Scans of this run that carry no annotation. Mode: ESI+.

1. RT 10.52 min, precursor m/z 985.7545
283.261 3%; 284.264 1%; 285.269 1%; 311.293 4%; 312.295 2%; 981.724 1%; 981.810 1%; 982.722 1%; 982.819 1%; 983.729 1%; 985.753 100%.

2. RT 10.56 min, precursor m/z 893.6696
133.084 3%; 190.898 3%; 283.263 5%; 311.292 6%; 312.299 4%; 893.668 100%.

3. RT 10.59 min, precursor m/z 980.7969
184.073 2%; 283.263 100%; 284.266 15%; 285.264 2%; 311.295 73%; 312.297 17%; 313.297 4%; 443.369 2%; 980.802 26%.

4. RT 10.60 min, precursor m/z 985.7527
283.263 3%; 284.267 2%; 285.265 1%; 311.292 4%; 312.296 2%; 981.714 1%; 982.717 1%; 983.732 1%; 985.753 100%.

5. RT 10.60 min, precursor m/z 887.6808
145.123 4%; 146.125 2%; 311.299 3%; 887.681 100%.

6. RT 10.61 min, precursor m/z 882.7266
73.065 17%; 145.121 100%; 146.126 11%; 217.179 4%; 289.236 6%; 361.296 5%.

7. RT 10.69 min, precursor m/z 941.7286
283.262 5%; 311.297 3%; 312.300 3%; 938.718 2%; 939.711 4%; 941.728 100%.

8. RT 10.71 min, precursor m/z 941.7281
178.902 1%; 283.266 2%; 284.265 3%; 311.293 3%; 312.295 3%; 937.697 1%; 938.702 1%; 939.706 4%; 941.727 100%.

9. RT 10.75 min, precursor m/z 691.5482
190.900 17%; 311.303 7%; 691.549 100%.

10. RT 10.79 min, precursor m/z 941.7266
283.261 3%; 284.267 2%; 311.292 3%; 312.297 2%; 313.302 1%; 937.695 1%; 938.702 1%; 938.771 1%; 939.716 2%; 941.727 100%.

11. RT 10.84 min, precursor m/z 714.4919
311.294 14%; 714.488 100%.

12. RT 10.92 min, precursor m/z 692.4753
311.293 13%; 621.533 6%; 692.474 100%.

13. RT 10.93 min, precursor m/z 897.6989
283.260 2%; 284.268 1%; 311.297 3%; 312.297 3%; 619.527 2%; 895.693 8%; 897.700 100%.

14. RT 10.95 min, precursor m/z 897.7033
283.265 2%; 284.266 1%; 311.294 2%; 312.295 1%; 355.069 2%; 356.069 1%; 357.066 1%; 619.524 1%; 893.669 1%; 895.687 8%; 897.701 100%.

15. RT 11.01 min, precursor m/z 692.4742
311.295 11%; 692.475 100%.

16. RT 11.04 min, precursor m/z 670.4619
311.293 6%; 312.294 5%; 575.500 4%; 670.463 100%.

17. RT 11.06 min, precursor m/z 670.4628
311.296 11%; 670.460 100%.

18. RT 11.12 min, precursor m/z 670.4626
311.295 5%; 312.294 2%; 670.464 100%.

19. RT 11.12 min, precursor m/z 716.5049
311.293 12%; 312.297 3%; 645.543 12%; 646.557 7%; 713.546 3%; 714.486 7%; 714.997 9%; 716.506 100%.

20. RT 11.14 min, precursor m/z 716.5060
203.052 2%; 311.293 11%; 312.294 3%; 645.544 3%; 714.484 21%; 714.995 12%; 716.505 100%.

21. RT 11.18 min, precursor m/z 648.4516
645.508 5%; 648.448 100%.

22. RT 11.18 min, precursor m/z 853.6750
196.864 1%; 283.264 1%; 311.298 1%; 851.652 4%; 853.672 100%.

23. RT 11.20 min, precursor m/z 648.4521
311.298 5%; 576.980 3%; 608.420 8%; 609.421 6%; 645.544 4%; 648.450 100%.

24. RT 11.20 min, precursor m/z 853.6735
283.254 1%; 284.268 1%; 312.297 1%; 619.533 1%; 851.662 3%; 853.675 100%.

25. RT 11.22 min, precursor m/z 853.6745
283.262 1%; 311.295 1%; 312.294 1%; 619.522 1%; 851.661 3%; 853.675 100%.

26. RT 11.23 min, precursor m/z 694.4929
311.295 7%; 692.472 8%; 692.981 6%; 694.491 100%.

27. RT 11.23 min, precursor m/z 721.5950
694.491 2%; 694.985 2%; 718.019 2%; 721.595 100%.

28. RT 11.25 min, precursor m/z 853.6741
283.260 1%; 311.294 1%; 851.657 3%; 853.675 100%.

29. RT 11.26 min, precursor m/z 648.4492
311.292 3%; 645.547 3%; 648.448 100%.

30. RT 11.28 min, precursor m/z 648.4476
311.289 4%; 312.296 2%; 645.541 3%; 646.540 2%; 648.450 100%.

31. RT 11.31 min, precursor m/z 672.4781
311.295 11%; 619.528 9%; 669.424 7%; 670.464 7%; 670.960 6%; 672.479 100%.

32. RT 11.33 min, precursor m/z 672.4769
80.946 2%; 311.298 4%; 312.303 3%; 619.524 4%; 670.460 3%; 670.967 3%; 672.478 100%.

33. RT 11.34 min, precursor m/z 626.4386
541.005 9%; 542.008 4%; 559.017 4%; 623.032 100%; 624.036 28%; 626.435 80%.

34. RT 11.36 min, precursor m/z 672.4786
311.295 7%; 312.296 2%; 619.527 2%; 670.459 5%; 670.969 2%; 672.478 100%.

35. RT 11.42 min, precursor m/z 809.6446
645.543 11%; 646.548 4%; 807.631 3%; 809.648 100%.

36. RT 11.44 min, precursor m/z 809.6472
312.298 1%; 645.542 6%; 646.546 2%; 807.591 1%; 807.628 1%; 809.647 100%.

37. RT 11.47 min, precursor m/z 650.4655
311.293 4%; 647.424 9%; 647.535 2%; 647.765 5%; 648.090 5%; 648.447 6%; 648.949 3%; 650.465 100%.

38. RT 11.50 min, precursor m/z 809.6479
809.648 100%.

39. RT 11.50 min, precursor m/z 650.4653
311.295 3%; 647.423 2%; 647.751 3%; 648.445 5%; 648.957 2%; 650.466 100%.

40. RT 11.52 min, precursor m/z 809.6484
809.648 100%.

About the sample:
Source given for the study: food metagenome
MS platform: maXis
Preparation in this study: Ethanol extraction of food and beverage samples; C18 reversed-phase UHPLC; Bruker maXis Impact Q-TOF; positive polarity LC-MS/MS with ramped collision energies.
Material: food and beverage
Extract: ethanol
Method: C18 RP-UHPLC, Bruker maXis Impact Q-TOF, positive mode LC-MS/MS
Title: Global Foodomics dataset 3500
Keywords: food
MassIVE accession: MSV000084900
